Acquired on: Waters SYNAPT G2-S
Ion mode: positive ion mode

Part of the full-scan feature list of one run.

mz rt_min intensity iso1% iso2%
297.145 1.50 2.9e6 13 1
220.118 1.50 2.4e5 - -
202.108 1.50 8.0e4 - -
184.097 1.50 4.6e4 10 -
242.100 1.50 2.9e4 - -
287.160 1.50 2.5e4 - -
189.087 1.50 2.0e4 - -
243.134 1.50 1.5e4 - -
116.071 1.50 1.2e4 - -
202.053 1.50 1.2e4 - -
279.134 1.52 7.5e4 14 -
268.118 1.52 1.0e4 - -
283.129 1.52 9.2e3 - -
121.029 1.53 9.9e3 - -
227.139 1.53 9.6e3 - -
325.139 1.55 1.3e5 - -
226.108 1.55 4.2e4 - -
280.166 1.55 3.2e4 - -
330.082 1.55 2.4e4 - -
129.055 1.55 1.9e4 - -
132.066 1.55 1.8e4 8 -
154.050 1.55 1.5e4 - -
331.094 1.55 9.0e3 - -
206.045 1.57 1.3e6 - -
311.160 1.57 3.3e5 - -
178.050 1.57 2.6e5 - -
188.034 1.57 1.8e5 9 -
160.040 1.57 1.2e5 - -
132.045 1.57 2.2e4 - -
247.129 1.59 3.6e4 12 -
201.124 1.59 1.7e4 11 -
136.062 1.59 1.5e4 - -
299.161 1.59 1.2e4 - -
626.314 1.59 1.1e4 - -
325.089 1.60 1.5e4 - -
232.154 1.60 1.3e4 - -
467.250 1.62 2.6e4 - -
229.155 1.62 2.1e4 11 -
304.150 1.62 2.0e4 - -
382.150 1.62 1.9e4 25 -
